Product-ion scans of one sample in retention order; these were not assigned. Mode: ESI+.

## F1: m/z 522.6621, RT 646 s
```text
520.7998 [147];
520.5776 [999];
516.7546 [100];
492.5507 [110];
490.3031 [104];
475.1075 [106];
472.9105 [100];
457.8911 [106];
430.9229 [98];
388.8505 [208];
365.0231 [96];
362.9297 [233];
330.8418 [112];
321.8669 [156];
320.8622 [133];
320.1823 [102];
275.2361 [112];
270.3088 [129];
252.8711 [154];
226.9506 [141];
185.8869 [100];
185.1278 [112];
184.8842 [214];
158.9841 [108];
158.9609 [195];
156.9428 [100];
137.1342 [127];
119.0845 [112]
```

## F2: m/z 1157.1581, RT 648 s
```text
1092.7018 [64];
1023.7100 [61];
855.8680 [58];
760.2570 [66];
730.1520 [58];
687.0866 [62];
601.2559 [62];
569.4522 [62];
498.8974 [97];
496.5789 [70];
496.2943 [70];
495.5695 [721];
494.5640 [999];
493.8984 [61];
447.9086 [58];
446.9150 [66];
430.9101 [92];
406.6786 [75];
391.8487 [62];
388.8561 [61];
369.1540 [58];
362.9250 [62];
336.8414 [62];
311.9315 [86];
310.9059 [76];
294.9272 [62];
230.0362 [59];
226.9472 [295]
```

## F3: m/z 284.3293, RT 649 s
```text
284.3279 [999];
281.2035 [206];
267.2742 [228];
266.2820 [467];
261.8913 [217];
240.1407 [201];
239.1516 [233];
228.2321 [217];
224.1521 [255];
218.9410 [261];
217.1188 [196];
216.9205 [304];
202.9784 [299];
198.8723 [277];
187.0896 [348];
174.8571 [228];
166.9938 [196];
150.9967 [271];
148.0010 [299];
99.1127 [201];
99.0829 [326];
89.0708 [196];
57.0165 [196]
```

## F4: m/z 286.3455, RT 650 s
```text
284.6959 [28];
284.2939 [999];
268.3017 [27];
266.2803 [18];
262.8936 [31];
245.8786 [35];
243.8740 [25];
230.8644 [37];
229.0625 [28];
220.9323 [57];
218.9178 [30];
217.0804 [29];
216.9240 [20];
201.8754 [31];
192.8692 [29];
188.1250 [29];
145.0805 [36];
134.0292 [32];
107.9631 [28];
56.0378 [27]
```

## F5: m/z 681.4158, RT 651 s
```text
677.7605 [469];
664.4596 [744];
663.4542 [836];
642.3210 [591];
599.4571 [540];
594.2815 [917];
593.2742 [744];
562.2045 [489];
550.2719 [520];
549.2891 [479];
529.1780 [479];
522.6008 [540];
517.2635 [520];
498.9057 [785];
495.2721 [999];
494.7664 [652];
470.4153 [642];
465.2230 [795];
430.9048 [754];
421.1675 [510];
420.2245 [448];
410.9652 [479];
320.8590 [693];
311.3119 [612];
242.9243 [459];
221.0811 [448];
174.9411 [581];
158.9628 [948]
```

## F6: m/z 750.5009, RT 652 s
```text
747.6425 [47];
713.3857 [101];
712.3859 [301];
711.3814 [753];
710.3829 [625];
709.4619 [69];
709.3796 [999];
709.2895 [45];
693.3443 [67];
692.7162 [62];
691.8783 [63];
685.4564 [81];
670.4714 [60];
654.3150 [63];
570.8678 [50];
524.8306 [54];
481.2974 [48];
479.1819 [48];
326.0826 [50];
321.1415 [53];
320.8578 [46];
317.1768 [46];
315.2054 [61];
278.8874 [48];
231.9235 [44];
226.9512 [97];
200.8665 [47];
158.9616 [82]
```

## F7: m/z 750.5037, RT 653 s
```text
747.8411 [78];
746.8350 [50];
725.8066 [39];
713.3897 [58];
712.3831 [210];
711.3798 [589];
710.7798 [35];
710.5569 [41];
710.3826 [314];
709.3809 [999];
695.3459 [69];
694.3401 [44];
693.3429 [71];
686.4337 [39];
685.4219 [46];
507.2077 [35];
495.5778 [33];
494.5576 [36];
412.7980 [42];
387.7379 [34];
378.8922 [39];
376.8416 [33];
362.9295 [45];
352.8366 [42];
340.1624 [36];
226.9524 [98];
216.9303 [40];
213.1244 [33]
```

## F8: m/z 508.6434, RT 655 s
```text
506.5723 [420];
506.5391 [455];
499.4731 [283];
492.5314 [296];
466.5349 [262];
466.4876 [338];
464.5251 [296];
453.7825 [303];
441.2831 [317];
441.1418 [276];
439.1487 [276];
391.8438 [255];
384.8543 [310];
362.9104 [276];
362.3472 [276];
318.7872 [310];
306.9312 [386];
305.7954 [276];
272.9724 [317];
256.3045 [641];
256.2614 [999];
252.8759 [331];
238.9411 [276];
226.9488 [338];
166.0939 [413];
162.0074 [248];
158.9590 [283];
125.8594 [344]
```

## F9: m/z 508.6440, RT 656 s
```text
508.6508 [543];
507.1347 [557];
506.3925 [742];
505.4150 [600];
487.8683 [685];
471.8174 [656];
459.3397 [557];
453.7600 [656];
439.3715 [614];
413.2621 [642];
402.8409 [585];
400.7902 [600];
394.8671 [656];
374.8803 [600];
371.1641 [656];
330.8795 [628];
312.1730 [714];
306.8901 [885];
270.3050 [728];
258.7873 [600];
258.2656 [814];
233.8973 [714];
226.9521 [999];
216.9004 [642];
199.9925 [628];
184.8829 [585];
182.8974 [557];
158.9553 [628]
```

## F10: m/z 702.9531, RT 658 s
```text
701.4014 [56];
701.3304 [71];
700.4489 [30];
634.8692 [65];
621.3923 [32];
567.8857 [32];
566.8880 [215];
502.8831 [30];
499.9193 [30];
498.8973 [234];
498.8316 [39];
494.5661 [29];
480.2072 [38];
431.9180 [82];
430.9098 [999];
372.2626 [30];
363.9278 [33];
362.9211 [327];
301.8939 [31];
295.9338 [28];
294.9343 [82];
263.1201 [34];
261.1383 [37];
253.1212 [29];
227.9499 [82];
226.9482 [439];
226.9024 [37];
158.9610 [128]
```

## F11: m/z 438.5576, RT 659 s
```text
436.9857 [250];
436.3248 [312];
420.8407 [250];
400.2146 [238];
399.9598 [272];
396.9998 [227];
380.7085 [272];
373.1463 [233];
372.2357 [233];
372.1677 [352];
371.1579 [999];
369.9811 [238];
340.3545 [227];
329.2385 [375];
328.7308 [261];
320.8716 [233];
319.7246 [261];
313.7736 [250];
304.8892 [448];
302.3298 [267];
301.1624 [363];
268.2949 [238];
242.2615 [227];
227.1933 [216];
226.9473 [443];
223.1315 [306];
185.8830 [221];
160.9643 [250]
```

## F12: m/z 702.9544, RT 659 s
```text
701.4122 [203];
701.3946 [116];
701.3141 [291];
698.9723 [100];
670.4819 [112];
668.7822 [87];
657.2937 [98];
639.1758 [79];
582.3098 [96];
567.8857 [90];
566.8767 [161];
498.8935 [130];
460.2038 [85];
438.4975 [81];
431.9154 [77];
430.9077 [999];
404.8108 [92];
389.8503 [90];
388.8449 [81];
362.9206 [399];
361.2243 [94];
294.9433 [79];
227.9521 [199];
226.9471 [566];
191.0637 [79];
158.9607 [413];
132.9103 [100];
122.0978 [96]
```

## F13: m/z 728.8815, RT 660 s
```text
726.4580 [31];
704.4844 [28];
703.5391 [22];
688.4409 [75];
687.4388 [150];
686.4340 [516];
685.4297 [999];
661.5903 [22];
642.5820 [21];
624.8751 [23];
534.4879 [22];
524.8178 [38];
523.4194 [20];
494.5578 [23];
451.1752 [21];
420.8978 [22];
415.2410 [20];
382.2324 [21];
352.9050 [30];
333.8315 [25];
321.8636 [37];
320.8557 [22];
253.8469 [22];
252.8738 [32];
245.1044 [24];
226.9481 [36];
184.8851 [37];
158.9597 [38]
```

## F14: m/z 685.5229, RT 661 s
```text
683.9884 [216];
683.4541 [165];
683.0049 [206];
682.6378 [267];
674.0061 [175];
668.3326 [148];
666.6562 [219];
648.1470 [165];
636.0026 [159];
622.8354 [148];
619.5806 [172];
594.2823 [152];
578.0506 [182];
576.6015 [172];
555.9376 [148];
545.9540 [148];
533.7959 [162];
498.9387 [162];
485.0981 [152];
429.2341 [169];
394.9422 [159];
362.9219 [290];
299.2555 [155];
295.9387 [162];
243.9478 [159];
226.9489 [999];
200.9535 [152];
158.9604 [243]
```

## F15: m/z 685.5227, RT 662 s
```text
683.4518 [171];
682.3246 [278];
664.4645 [245];
650.4252 [178];
626.9755 [184];
619.6261 [181];
618.7346 [228];
594.4799 [184];
566.8911 [204];
556.8680 [181];
548.1801 [194];
518.1310 [201];
503.4979 [174];
447.9087 [198];
419.8761 [181];
371.1674 [174];
252.8822 [218];
242.9275 [292];
226.9471 [999];
219.1814 [188];
158.9601 [278]
```

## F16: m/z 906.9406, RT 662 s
```text
904.5623 [116];
838.8513 [93];
825.7404 [82];
804.7873 [78];
798.2114 [82];
770.8551 [248];
733.6448 [82];
702.8609 [300];
638.9282 [82];
635.8904 [91];
634.9329 [87];
634.8724 [255];
620.7811 [82];
591.2571 [82];
569.3605 [80];
545.3178 [91];
498.8969 [241];
437.1678 [89];
434.8861 [84];
430.9164 [185];
426.7847 [77];
362.9253 [184];
335.2170 [78];
294.9310 [146];
285.8336 [77];
247.1669 [84];
226.9494 [999];
158.9615 [136]
```

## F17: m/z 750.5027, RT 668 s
```text
713.3870 [34];
712.3853 [188];
711.3840 [505];
710.3857 [415];
709.3837 [999];
695.3513 [17];
694.3565 [20];
693.3478 [28];
685.4380 [12];
226.9495 [32]
```

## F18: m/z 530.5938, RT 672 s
```text
528.5520 [455];
527.3234 [276];
524.0742 [335];
500.2831 [313];
495.3183 [276];
493.7957 [388];
488.8720 [283];
469.7961 [216];
469.3638 [291];
466.1998 [291];
430.8960 [253];
362.9432 [283];
362.9147 [261];
361.1851 [313];
358.2708 [335];
344.9141 [343];
326.9419 [313];
320.8524 [328];
294.9334 [365];
277.7648 [283];
247.8183 [343];
235.1322 [306];
226.9488 [999];
158.9643 [298];
131.0043 [268]
```

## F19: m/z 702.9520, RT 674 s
```text
701.3921 [212];
669.4615 [75];
636.8856 [106];
566.8814 [238];
556.5566 [114];
551.3328 [173];
499.9300 [72];
498.8971 [327];
494.5525 [73];
439.2208 [75];
431.9114 [108];
430.9143 [793];
401.2245 [127];
362.9275 [274];
361.1388 [87];
345.1653 [90];
296.8944 [83];
294.9389 [73];
289.0966 [253];
263.2534 [72];
228.9555 [87];
226.9490 [999];
198.1080 [72];
158.9619 [286];
153.0471 [80];
147.1125 [126];
145.0724 [72];
86.8728 [77]
```

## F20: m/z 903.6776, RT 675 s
```text
901.6318 [73];
901.5441 [239];
851.7286 [62];
789.8078 [65];
770.8410 [170];
738.5570 [60];
714.7678 [58];
702.8600 [156];
670.6441 [62];
635.8860 [89];
634.8804 [131];
581.2893 [58];
566.8876 [152];
530.5170 [72];
505.3696 [62];
498.8999 [167];
438.5119 [58];
430.9141 [111];
422.8821 [77];
417.2486 [73];
362.9221 [314];
298.9213 [64];
294.9387 [223];
241.0990 [60];
226.9486 [999];
158.9584 [185];
151.1154 [58];
131.0814 [75]
```

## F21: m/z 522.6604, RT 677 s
```text
520.5793 [999];
520.3694 [386];
516.2305 [189];
510.6965 [189];
484.8539 [247];
468.6959 [232];
456.8316 [251];
389.8470 [181];
388.8446 [293];
385.1671 [208];
320.8609 [598];
313.9521 [228];
294.9336 [201];
286.3119 [185];
270.3118 [285];
254.2897 [181];
243.2525 [185];
226.9523 [212];
209.1304 [177];
185.1349 [177];
184.8850 [228];
177.1596 [312];
173.1524 [193];
173.1341 [189];
172.2004 [177];
172.1168 [197];
121.1000 [193];
108.0931 [197]
```

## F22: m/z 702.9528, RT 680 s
```text
698.9840 [106];
669.9555 [78];
663.4449 [85];
654.5532 [74];
634.8705 [115];
566.8856 [277];
498.9038 [254];
495.2584 [214];
480.1881 [72];
459.7540 [74];
430.9113 [760];
417.1906 [75];
408.9806 [82];
401.2234 [94];
393.1567 [65];
383.1496 [71];
363.9154 [85];
362.9190 [376];
360.8444 [71];
346.1599 [72];
345.1583 [186];
289.0923 [225];
226.9484 [999];
218.9220 [74];
171.1517 [86];
158.9612 [350];
133.9756 [71];
102.9855 [66]
```

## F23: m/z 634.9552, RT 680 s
```text
633.4180 [104];
632.4763 [84];
631.5286 [66];
577.2666 [62];
498.8904 [96];
497.7350 [65];
431.9196 [63];
430.9094 [397];
380.2681 [83];
377.2197 [101];
376.2350 [102];
363.9268 [63];
362.9231 [670];
360.2737 [63];
334.3646 [74];
277.0651 [71];
276.1316 [68];
252.2668 [111];
232.0868 [68];
229.1320 [71];
228.9574 [128];
226.9480 [999];
175.1431 [63];
166.1220 [80];
158.9609 [364];
144.0843 [63];
113.1334 [62];
108.0764 [71]
```

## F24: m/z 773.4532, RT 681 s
```text
770.8370 [130];
708.6495 [103];
707.6313 [128];
706.6282 [335];
702.8427 [144];
691.7881 [89];
636.8817 [135];
634.8700 [175];
567.8984 [103];
566.8839 [188];
499.9065 [124];
498.8995 [300];
473.0665 [209];
441.2881 [89];
431.9193 [88];
430.9142 [315];
418.0114 [102];
363.1582 [105];
362.9218 [307];
345.1661 [88];
316.3052 [89];
294.9398 [89];
264.1331 [130];
263.1301 [149];
226.9464 [999];
192.9789 [91];
158.9603 [179];
148.1139 [93]
```

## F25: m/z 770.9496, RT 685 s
```text
767.7167 [55];
729.6025 [82];
707.6276 [220];
706.6303 [376];
702.8598 [182];
634.8730 [295];
567.8885 [100];
566.8860 [641];
529.9264 [49];
500.9084 [73];
499.9027 [52];
498.9542 [102];
498.8976 [903];
491.6520 [57];
473.0680 [107];
461.3340 [54];
432.9232 [68];
431.9134 [52];
430.9118 [656];
417.0079 [90];
362.9260 [363];
294.9371 [133];
263.1245 [76];
227.9494 [118];
226.9490 [999];
167.0570 [50];
158.9634 [184];
108.0772 [92]
```

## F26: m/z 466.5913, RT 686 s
```text
464.5091 [500];
464.2851 [886];
460.7836 [564];
426.4725 [789];
424.4772 [660];
424.4485 [886];
397.2365 [564];
388.9103 [580];
379.9270 [580];
353.7979 [580];
333.8665 [693];
299.2320 [612];
242.9297 [741];
242.2818 [999];
226.9447 [628];
213.1010 [644];
190.9000 [789];
188.1462 [580];
160.9654 [757]
```

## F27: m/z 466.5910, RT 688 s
```text
464.5142 [820];
418.2013 [389];
402.6974 [442];
388.7293 [484];
363.7274 [442];
362.9079 [368];
357.1373 [368];
352.8061 [389];
270.2790 [463];
265.9575 [621];
236.8136 [463];
230.9057 [431];
228.2348 [410];
226.9487 [999];
214.2471 [368];
184.8976 [431];
182.8895 [463];
163.1138 [379];
162.8546 [505];
158.9580 [757];
140.1479 [431]
```

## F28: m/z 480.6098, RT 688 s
```text
478.5408 [999];
478.4915 [596];
478.2796 [807];
416.1240 [672];
380.1633 [730];
371.1493 [557];
352.7538 [730];
327.9501 [884];
284.2943 [865];
240.2596 [672];
228.2297 [903];
206.8681 [749];
201.0778 [845];
198.2233 [711];
164.9159 [884];
121.0582 [845]
```

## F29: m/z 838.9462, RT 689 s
```text
836.7426 [71];
791.5110 [61];
773.6960 [64];
770.8562 [301];
707.6335 [122];
706.6339 [540];
703.8656 [70];
702.8615 [549];
689.4345 [58];
635.8900 [71];
634.8809 [310];
568.8830 [97];
566.8840 [654];
498.8994 [209];
489.0477 [61];
438.4963 [56];
431.9180 [70];
430.9109 [495];
371.2708 [64];
362.9242 [183];
362.2637 [58];
227.9490 [110];
226.9487 [999];
223.0942 [60];
205.0116 [71];
158.9593 [74];
151.0375 [61];
90.1027 [56]
```

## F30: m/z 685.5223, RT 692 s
```text
683.5289 [358];
683.4186 [486];
682.6097 [473];
667.6433 [385];
666.6292 [716];
664.4538 [310];
642.2827 [344];
619.5432 [324];
611.5958 [344];
566.8904 [445];
548.8928 [331];
540.8901 [358];
498.9154 [405];
469.3029 [331];
430.9116 [500];
420.8878 [364];
352.8086 [364];
328.1591 [371];
313.1938 [331];
282.2723 [533];
243.1729 [338];
232.2080 [310];
226.9458 [999];
223.8319 [310];
200.9536 [324];
158.0242 [310];
137.9370 [351];
135.0536 [371]
```

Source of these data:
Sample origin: Cyanobacteria
Mass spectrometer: maXis
Preparation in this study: Cyanobacterial extracts fractionated in 96-well plates, analyzed by LC-ESI-qToF MS/MS on a maXis instrument.
Run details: method: LC-ESI-qToF MS/MS, maXis
Study: Cyanobacteria
MassIVE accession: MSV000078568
